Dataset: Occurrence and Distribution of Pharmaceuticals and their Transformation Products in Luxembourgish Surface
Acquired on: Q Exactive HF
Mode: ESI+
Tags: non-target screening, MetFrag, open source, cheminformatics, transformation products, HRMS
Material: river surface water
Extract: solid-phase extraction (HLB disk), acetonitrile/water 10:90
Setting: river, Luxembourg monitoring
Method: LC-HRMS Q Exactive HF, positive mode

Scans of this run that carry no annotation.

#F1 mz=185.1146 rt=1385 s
185.1149 | 100
167.1426 | 5
153.0886 | 6

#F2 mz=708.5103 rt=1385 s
663.4499 | 2
607.3912 | 21
551.3286 | 76
495.2656 | 100
439.2029 | 14
240.0271 | 2

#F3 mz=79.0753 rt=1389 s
70.0382 | 3
63.9978 | 100
62.0186 | 10
61.0108 | 38
53.6558 | 3
52.1583 | 3

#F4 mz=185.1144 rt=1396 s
185.1147 | 100
164.1112 | 4
139.0420 | 4
77.1033 | 5
62.0376 | 4
58.8956 | 4

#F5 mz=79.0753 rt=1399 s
65.2524 | 3
63.9978 | 100
62.9900 | 4
62.0186 | 9
61.0107 | 29

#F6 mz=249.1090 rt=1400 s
249.1093 | 100
231.1744 | 3
211.2446 | 1
179.0950 | 2
176.1194 | 3
161.0961 | 35
150.0675 | 6
138.9351 | 1
118.0775 | 2
75.9565 | 1

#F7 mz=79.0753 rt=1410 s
69.1353 | 2
66.4812 | 2
66.0842 | 3
63.9978 | 100
62.9900 | 5
62.0185 | 9
61.0108 | 30
57.1560 | 2
50.7207 | 3

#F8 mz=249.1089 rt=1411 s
249.1093 | 100
238.8756 | 1
231.1742 | 3
212.8704 | 1
176.1196 | 4
161.0960 | 35
150.0674 | 5
133.1013 | 2
118.0776 | 2
79.0543 | 1

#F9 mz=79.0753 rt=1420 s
76.4343 | 2
63.9978 | 100
62.9899 | 2
62.0185 | 8
61.7306 | 3
61.0412 | 3
61.0107 | 37
58.6896 | 2
57.8731 | 3

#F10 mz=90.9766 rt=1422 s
83.0040 | 56
70.8961 | 57
65.0387 | 100

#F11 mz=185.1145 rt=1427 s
185.1148 | 100
112.0255 | 4

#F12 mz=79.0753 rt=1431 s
74.4766 | 3
74.4152 | 3
73.6839 | 3
63.9978 | 100
62.9900 | 4
62.0185 | 8
61.0549 | 2
61.0108 | 38

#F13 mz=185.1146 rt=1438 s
185.1147 | 100
107.0856 | 4
88.0980 | 5
88.0850 | 5
84.8872 | 4
60.0127 | 3

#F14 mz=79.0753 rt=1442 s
64.3292 | 3
63.9978 | 100
62.9901 | 3
62.0185 | 6
61.0107 | 27
57.6814 | 3
54.0951 | 3

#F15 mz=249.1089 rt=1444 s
249.1094 | 100
231.1741 | 4
231.1360 | 2
176.1195 | 4
171.8365 | 2
161.0960 | 42
160.1245 | 3
150.0675 | 6
118.0774 | 2
96.0969 | 2

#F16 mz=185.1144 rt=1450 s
185.1148 | 100
99.9130 | 4
84.0523 | 3
54.0236 | 4

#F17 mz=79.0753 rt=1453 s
74.4372 | 3
73.8619 | 3
66.7023 | 2
66.1384 | 2
65.2422 | 3
63.9978 | 100
62.9900 | 3
62.0185 | 8
61.0107 | 28
53.0612 | 3

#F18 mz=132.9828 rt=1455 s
132.9830 | 6
123.0138 | 23
119.0189 | 100
118.9673 | 20
105.0033 | 77
101.0083 | 13
91.0241 | 9
86.9927 | 29
68.9822 | 12
59.9303 | 7

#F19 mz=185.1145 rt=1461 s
185.1147 | 100
152.9690 | 6
138.9893 | 6
129.1408 | 5
120.0752 | 5
115.1113 | 5
106.9633 | 8
88.9525 | 24

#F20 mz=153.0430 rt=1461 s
138.9899 | 5
136.9742 | 10
134.9585 | 10
124.9742 | 9
122.9586 | 17
120.9793 | 60
118.9637 | 21
116.9480 | 6
106.9637 | 100
104.9481 | 59

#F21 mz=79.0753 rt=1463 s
63.9978 | 100
62.9899 | 3
62.0185 | 7
61.0107 | 32

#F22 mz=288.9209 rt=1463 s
220.9341 | 12
90.9766 | 100

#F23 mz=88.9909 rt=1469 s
72.0444 | 100
71.0684 | 9
56.9649 | 4

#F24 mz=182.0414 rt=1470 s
135.9997 | 13
135.9932 | 3
134.9964 | 14
120.9809 | 9
117.9891 | 8
116.9858 | 12
103.9736 | 8
102.9701 | 16
85.9630 | 35
84.9597 | 100

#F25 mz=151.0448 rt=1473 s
136.9895 | 57
122.9738 | 56
118.9789 | 43
108.9582 | 7
104.9633 | 100
102.9477 | 6
90.9476 | 21
88.9684 | 9
86.9557 | 7
72.9370 | 7

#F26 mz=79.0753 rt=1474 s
69.9292 | 2
65.3679 | 2
63.9978 | 100
62.9900 | 3
62.0186 | 7
61.0107 | 38
58.5490 | 2

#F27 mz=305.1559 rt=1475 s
305.1559 | 100
293.0158 | 2
291.0006 | 4
279.0007 | 3
276.9853 | 1
275.0059 | 3
262.2384 | 1
260.9906 | 8
190.0458 | 1
90.9766 | 12

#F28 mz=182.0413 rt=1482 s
135.9997 | 10
135.9925 | 5
134.9963 | 15
120.9807 | 8
117.9891 | 7
116.9859 | 14
103.9735 | 6
102.9702 | 20
85.9630 | 34
84.9596 | 100

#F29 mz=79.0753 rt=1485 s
63.9978 | 100
62.9901 | 5
62.0187 | 9
61.0107 | 32

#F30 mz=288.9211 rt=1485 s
220.9343 | 12
90.9766 | 100

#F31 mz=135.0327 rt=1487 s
121.0168 | 7
120.9807 | 5
116.9859 | 5
107.0014 | 10
103.0063 | 5
102.9704 | 14
88.9909 | 19
84.9597 | 100
70.9805 | 35
56.9649 | 53

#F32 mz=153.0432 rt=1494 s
134.9585 | 10
125.0388 | 12
122.9586 | 17
120.9793 | 59
118.9637 | 20
106.9637 | 100
104.9481 | 55
88.9526 | 25
70.9804 | 12
56.9649 | 20

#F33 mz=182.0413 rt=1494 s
135.9997 | 11
134.9964 | 14
120.9808 | 8
117.9891 | 7
116.9859 | 16
103.9736 | 7
103.9667 | 6
102.9702 | 18
85.9631 | 35
84.9597 | 100

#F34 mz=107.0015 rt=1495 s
105.0698 | 35
91.0542 | 100
89.0127 | 16
79.0543 | 70

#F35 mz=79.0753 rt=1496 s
63.9978 | 100
62.9900 | 4
62.0185 | 7
61.0107 | 31

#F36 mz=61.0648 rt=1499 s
61.0842 | 16
61.0649 | 100
61.0397 | 16

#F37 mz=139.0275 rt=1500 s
125.0388 | 100
121.1009 | 6
111.0231 | 24
103.8987 | 4
74.9308 | 15
56.9650 | 6

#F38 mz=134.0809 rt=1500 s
134.0810 | 100
120.0197 | 4
116.0705 | 27
106.0039 | 2
104.0706 | 17
87.0442 | 2
86.0600 | 14
57.0336 | 14
56.0495 | 9

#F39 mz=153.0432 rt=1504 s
134.9586 | 12
125.0388 | 35
122.9586 | 17
120.9793 | 56
118.9637 | 19
106.9637 | 100
104.9481 | 59
88.9526 | 25
70.9804 | 12
56.9649 | 20

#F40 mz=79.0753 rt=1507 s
63.9978 | 100
62.9900 | 4
62.0186 | 7
61.0107 | 33

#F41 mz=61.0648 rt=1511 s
61.0842 | 14
61.0649 | 100
61.0398 | 29

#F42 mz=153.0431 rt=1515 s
134.9586 | 11
125.0388 | 38
122.9586 | 18
120.9793 | 52
118.9637 | 18
106.9637 | 100
104.9481 | 56
88.9526 | 18
70.9804 | 13
56.9649 | 26

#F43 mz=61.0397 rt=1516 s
61.0842 | 18
61.0649 | 100
61.0398 | 36

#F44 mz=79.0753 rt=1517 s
63.9978 | 100
62.9899 | 4
62.0185 | 8
61.0107 | 35

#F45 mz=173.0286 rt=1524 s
173.0287 | 22
159.0130 | 100
156.9974 | 5
155.0701 | 5
144.9974 | 8
130.9818 | 7
116.9661 | 4
111.0440 | 4

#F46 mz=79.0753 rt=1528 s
63.9978 | 100
62.9900 | 3
62.0186 | 8
61.0107 | 36

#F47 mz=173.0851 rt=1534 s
173.0858 | 11
159.0130 | 100
156.9974 | 5
155.0701 | 6
144.9973 | 7
130.9817 | 7
129.0545 | 2
116.9661 | 4
111.0440 | 5
101.0596 | 2

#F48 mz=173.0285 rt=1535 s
173.0288 | 16
159.0130 | 100
156.9974 | 4
155.0701 | 5
144.9974 | 7
130.9817 | 6
116.9660 | 4
111.0440 | 4

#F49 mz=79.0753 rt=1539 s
63.9978 | 100
62.9900 | 4
62.0186 | 8
61.0107 | 36

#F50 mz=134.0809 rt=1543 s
134.0810 | 100
116.0705 | 28
106.0731 | 2
106.0652 | 2
104.0705 | 14
87.0439 | 2
86.0600 | 17
74.0599 | 2
57.0336 | 14
56.0496 | 11

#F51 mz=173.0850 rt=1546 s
173.0860 | 8
159.0129 | 100
156.9974 | 4
155.0701 | 5
144.9973 | 7
130.9817 | 7
129.0545 | 2
116.9660 | 5
111.0440 | 5

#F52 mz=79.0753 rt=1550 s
63.9978 | 100
62.9900 | 3
62.0186 | 8
61.0107 | 36

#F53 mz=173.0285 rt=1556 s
173.0287 | 11
159.0130 | 100
156.9974 | 4
155.0701 | 6
144.9974 | 7
130.9818 | 6
129.0545 | 2
116.9661 | 4
111.0440 | 5

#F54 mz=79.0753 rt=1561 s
63.9978 | 100
62.9900 | 3
62.0186 | 8
61.0108 | 36

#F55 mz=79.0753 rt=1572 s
63.9978 | 100
62.9900 | 4
62.0185 | 9
61.0107 | 36

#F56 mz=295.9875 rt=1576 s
282.0086 | 10
281.9113 | 4
269.8752 | 4
267.9931 | 100
225.8853 | 5
219.8749 | 26
213.8858 | 4
207.0187 | 15
201.8645 | 11
200.0242 | 3

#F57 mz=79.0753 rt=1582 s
63.9978 | 100
62.9900 | 3
62.0186 | 8
61.0108 | 33

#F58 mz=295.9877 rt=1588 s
286.0037 | 3
282.0087 | 7
269.8751 | 2
267.9931 | 100
249.9818 | 3
225.8854 | 3
219.8749 | 14
207.0187 | 12
201.8646 | 6
200.0240 | 3

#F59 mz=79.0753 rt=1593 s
63.9978 | 100
62.9900 | 3
62.0186 | 8
61.0107 | 35

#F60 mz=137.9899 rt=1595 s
124.0394 | 86
123.9740 | 69
121.0284 | 84
110.0598 | 100
105.9635 | 90
104.9633 | 83
93.0699 | 85
73.0414 | 73
62.9809 | 61
50.9059 | 57

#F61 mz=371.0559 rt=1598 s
371.0562 | 71
353.0458 | 9
306.0085 | 16
285.0089 | 16
282.0088 | 8
267.9931 | 100
267.0092 | 10
249.9816 | 4
91.0573 | 27
73.0468 | 7

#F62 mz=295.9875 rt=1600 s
286.0034 | 2
282.0089 | 6
267.9932 | 100
249.9822 | 3
225.8853 | 2
219.8750 | 10
207.0187 | 12
201.8646 | 4
200.0242 | 3

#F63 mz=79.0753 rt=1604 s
63.9978 | 100
62.9900 | 4
62.0185 | 8
61.0107 | 36

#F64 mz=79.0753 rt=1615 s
63.9978 | 100
62.9900 | 3
62.0186 | 8
61.0107 | 34

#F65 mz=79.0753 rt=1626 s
63.9978 | 100
62.9900 | 4
62.0185 | 8
61.0107 | 34

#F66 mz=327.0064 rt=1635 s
299.0102 | 3
294.9804 | 7
266.9984 | 4
223.9670 | 3
206.0340 | 3
174.9922 | 17
113.0833 | 5
100.0756 | 9
98.9841 | 100
89.0597 | 4

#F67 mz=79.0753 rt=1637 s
63.9978 | 100
62.9900 | 4
62.0186 | 8
61.0107 | 35

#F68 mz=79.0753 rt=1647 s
63.9978 | 100
62.9900 | 4
62.0185 | 8
61.0107 | 36

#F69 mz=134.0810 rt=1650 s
134.0809 | 100
116.0705 | 23
106.0652 | 4
104.0705 | 15
88.0393 | 2
87.0440 | 2
86.0600 | 13
79.0543 | 3
57.0336 | 14
56.0496 | 9

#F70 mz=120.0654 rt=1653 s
102.0549 | 38
92.0575 | 16
92.0494 | 23
84.0445 | 52
74.0598 | 8
72.0444 | 100
65.0387 | 12
60.0445 | 67
56.0496 | 27
55.9347 | 5

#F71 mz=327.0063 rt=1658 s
294.9792 | 4
266.9979 | 3
240.9700 | 4
222.9600 | 2
206.0337 | 3
174.9920 | 13
116.9948 | 4
100.0755 | 11
98.9841 | 100
89.0595 | 3

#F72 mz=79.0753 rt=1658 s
63.9978 | 100
62.9899 | 4
62.0185 | 8
61.0107 | 33

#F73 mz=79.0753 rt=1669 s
63.9978 | 100
62.9900 | 3
62.0186 | 8
61.0108 | 34

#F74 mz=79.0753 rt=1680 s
63.9978 | 100
62.9900 | 3
62.0186 | 8
61.0108 | 34

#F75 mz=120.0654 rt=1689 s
102.0549 | 47
92.0575 | 16
92.0494 | 19
91.0539 | 6
90.0549 | 7
84.0444 | 41
72.0443 | 100
65.0386 | 12
60.0445 | 66
56.0497 | 25

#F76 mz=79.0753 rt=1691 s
63.9978 | 100
62.9900 | 4
62.0186 | 8
61.0108 | 35

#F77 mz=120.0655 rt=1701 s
120.0654 | 35
102.0549 | 37
92.0576 | 12
92.0495 | 21
90.0549 | 9
84.0444 | 43
72.0444 | 100
65.0386 | 10
60.0445 | 63
56.0496 | 31

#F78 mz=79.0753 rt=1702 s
63.9978 | 100
62.9901 | 3
62.0186 | 8
61.0108 | 37

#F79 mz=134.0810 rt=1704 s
134.0809 | 100
116.0705 | 27
106.0652 | 3
104.0706 | 14
88.0394 | 1
86.0600 | 15
79.0543 | 2
68.0496 | 1
57.0336 | 13
56.0496 | 11

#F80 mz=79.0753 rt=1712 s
63.9978 | 100
62.9900 | 3
62.0186 | 8
61.0108 | 36

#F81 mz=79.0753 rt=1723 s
63.9978 | 100
62.9900 | 3
62.0186 | 8
61.0108 | 37

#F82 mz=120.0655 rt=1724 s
120.0654 | 40
102.0549 | 48
92.0574 | 11
92.0495 | 15
90.0550 | 10
84.0444 | 43
74.0601 | 10
72.0444 | 100
60.0445 | 82
56.0496 | 34

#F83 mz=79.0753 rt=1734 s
63.9978 | 100
62.9900 | 4
62.0186 | 8
61.0107 | 37

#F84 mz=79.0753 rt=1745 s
63.9978 | 100
62.9900 | 3
62.0186 | 7
61.0108 | 34

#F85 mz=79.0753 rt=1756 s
63.9978 | 100
62.9900 | 3
62.0186 | 9
61.0108 | 36

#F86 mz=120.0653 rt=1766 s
102.0549 | 46
92.0574 | 13
92.0496 | 30
90.0550 | 7
84.0444 | 44
74.0599 | 18
72.0444 | 100
65.0385 | 9
60.0445 | 73
56.0496 | 33

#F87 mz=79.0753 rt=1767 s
63.9978 | 100
62.9900 | 4
62.0186 | 8
61.0108 | 35

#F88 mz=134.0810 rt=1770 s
134.0809 | 100
116.0706 | 25
106.0648 | 2
104.0705 | 14
86.0600 | 17
79.0542 | 2
70.0651 | 1
68.0496 | 2
57.0336 | 13
56.0496 | 8

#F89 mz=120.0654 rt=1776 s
120.0653 | 37
102.0550 | 33
92.0575 | 14
92.0493 | 14
84.0443 | 39
74.0600 | 7
72.0444 | 100
65.0386 | 8
60.0445 | 60
56.0496 | 26

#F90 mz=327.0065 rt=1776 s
294.9802 | 4
281.0011 | 2
267.9932 | 3
206.0331 | 2
174.9922 | 12
116.9944 | 4
113.0832 | 3
100.0757 | 10
98.9841 | 100
89.0596 | 4

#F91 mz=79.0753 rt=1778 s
63.9978 | 100
62.9900 | 4
62.0186 | 8
61.0108 | 36

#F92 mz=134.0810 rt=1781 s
134.0809 | 100
116.0705 | 23
106.0729 | 2
106.0650 | 2
104.0705 | 14
87.0441 | 1
86.0600 | 16
79.0542 | 2
57.0336 | 12
56.0496 | 10

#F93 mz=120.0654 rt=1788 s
102.0548 | 47
92.0574 | 20
92.0494 | 23
90.0548 | 10
84.0444 | 57
74.0599 | 11
72.0444 | 100
65.0387 | 16
60.0445 | 75
56.0496 | 38

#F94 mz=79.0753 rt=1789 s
63.9978 | 100
62.9900 | 3
62.0186 | 8
61.0108 | 37

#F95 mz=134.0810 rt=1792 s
134.0810 | 100
116.0705 | 22
106.0650 | 2
104.0705 | 12
87.0441 | 2
86.0600 | 18
79.0540 | 2
69.0337 | 1
57.0337 | 13
56.0496 | 10

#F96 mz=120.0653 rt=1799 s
120.0654 | 38
102.0549 | 55
92.0575 | 17
92.0494 | 22
84.0444 | 44
74.0599 | 11
72.0444 | 100
65.0386 | 8
60.0445 | 86
56.0496 | 36

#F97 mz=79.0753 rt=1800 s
63.9978 | 100
62.9900 | 3
62.0185 | 7
61.0107 | 35
